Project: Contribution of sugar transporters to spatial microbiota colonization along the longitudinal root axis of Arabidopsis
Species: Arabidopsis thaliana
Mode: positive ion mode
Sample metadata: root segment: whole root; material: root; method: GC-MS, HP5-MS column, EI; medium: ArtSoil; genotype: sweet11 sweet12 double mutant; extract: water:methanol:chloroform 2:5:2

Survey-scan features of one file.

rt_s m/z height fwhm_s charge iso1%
1436 144.1 6.2e3 2 - -
1436 354.3 6.1e3 2 - -
1436 214.1 5.9e3 2 - -
1436 273.2 5.0e3 2 - -
1436 368.3 4.9e3 2 1 38
1436 221.1 4.9e3 3 - -
1436 288.2 4.2e3 2 - -
1436 205.1 4.1e3 3 - -
1436 233.2 3.6e3 2 - -
1436 172.1 3.4e3 2 - -
1436 141.1 3.2e3 3 - -
1436 176.1 2.8e3 3 - -
1436 328.0 2.4e3 5 - -
1436 126.0 2.3e3 7 - -
1436 211.1 2.2e3 3 - -
1436 250.1 2.1e3 2 - -
1436 188.1 2.0e3 2 - -
1436 104.0 1.9e3 3 - -
1436 84.1 1.8e3 3 - -
1436 184.0 1.6e3 2 - -
1436 222.1 1.6e3 3 - -
1436 484.4 2.5e3 2 - -
1436 345.2 2.4e3 2 - -
1436 138.1 2.3e3 2 - -
1436 485.4 1.8e3 2 - -
1436 291.2 1.7e3 2 - -
1436 284.1 1.6e3 3 - -
1436 180.0 1.6e3 3 - -
1436 249.0 2.9e3 8 - -
1436 405.0 2.4e3 128 - -
1455 156.0 2.0e3 28 - -
1462 222.0 2.6e3 5 - -
1462 295.1 3.9e3 4 - -
1462 369.1 2.4e3 4 1 37
1462 223.0 1.8e3 8 - -
1462 221.1 9.4e3 6 - -
1464 356.0 2.5e3 11 - -
1464 430.1 1.9e3 10 - -
1468 97.0 2.4e3 7 - -
1472 361.1 1.6e3 3 - -
1480 206.0 2.1e3 1 - -
1480 415.0 2.3e3 3 1 45
1480 400.9 2.0e3 3 - -
1480 229.1 1.6e3 3 - -
1480 273.1 1.5e3 3 - -
1480 369.1 3.2e3 3 1 38
1480 189.0 2.8e3 4 - -
1480 439.2 2.6e3 3 1 26
1481 295.1 6.8e3 3 1 30
1481 103.0 6.5e3 4 - -
1481 503.1 4.4e3 3 - -
1481 230.1 2.2e3 3 - -
1481 505.1 1.6e3 3 - -
1481 429.1 1.0e4 3 - -
1481 222.0 5.1e3 3 - -
1481 243.1 5.1e3 3 1 28
1481 223.0 3.0e3 3 1 26
1481 97.0 2.6e3 21 - -
1481 504.1 2.4e3 3 - -
1481 157.0 2.2e3 4 - -
1481 203.1 1.8e3 3 - -
1481 437.2 1.1e4 3 1 41
1481 129.0 8.5e3 3 - -
1481 271.1 6.5e3 3 1 31
1481 451.2 6.3e3 3 1 48
1481 205.1 6.1e3 4 - -
1481 430.1 5.2e3 3 - -
1481 319.1 3.9e3 3 - -
1481 431.1 3.4e3 3 - -
1481 231.1 2.3e3 3 - -
1481 320.1 2.0e3 3 - -
1481 403.0 2.0e3 4 - -
1481 155.0 1.9e3 4 - -
1481 305.1 1.8e3 4 - -
1481 169.0 7.1e3 3 1 19
1481 206.1 3.1e3 2 - -
1481 257.0 2.4e3 3 1 22
1481 245.0 1.8e3 3 - -
1481 143.0 1.9e3 4 - -
1482 157.0 2.2e3 4 - -
1482 259.0 1.6e3 3 - -
1482 130.0 2.0e3 4 - -
1482 332.0 1.9e3 5 - -
1491 133.9 1.7e3 36 - -
1497 219.1 4.0e3 3 - -
1497 85.0 2.5e3 4 - -
1497 236.0 4.5e3 3 - -
1497 238.0 2.1e3 3 - -
1497 179.0 3.7e3 3 - -
1497 488.4 2.1e3 3 1 48
1497 237.0 1.8e3 3 - -
1498 71.1 3.0e3 4 - -
1499 97.0 2.5e3 11 - -
1527 67.0 1.8e3 14 - -
1528 156.0 1.8e3 23 - -
1529 129.0 4.8e3 9 - -
1529 385.3 1.6e3 6 - -
1530 145.0 1.6e3 8 - -
1535 221.0 4.1e3 5 - -
1535 295.0 2.0e3 4 - -
1538 96.9 2.3e3 43 - -
1549 67.0 1.6e3 22 - -
1550 356.1 4.2e3 4 - -
1551 355.1 1.0e4 4 - -
1551 357.0 2.6e3 4 1 32
1551 431.1 1.8e3 5 1 44
1551 221.1 1.1e4 4 1 25
1551 430.1 3.0e3 4 - -
1551 369.1 1.9e3 3 - -
1551 415.0 1.6e3 4 - -
1551 295.1 3.8e3 4 - -
1551 503.1 2.5e3 4 1 51
1552 429.1 6.3e3 4 - -
1552 155.9 1.6e3 2 - -
1552 96.9 2.3e3 20 - -
1556 316.2 5.8e3 3 - -
1557 175.1 2.9e3 5 - -
1580 156.0 1.9e3 10 - -
1594 219.0 1.9e3 4 - -
1601 183.1 1.8e3 3 1 22
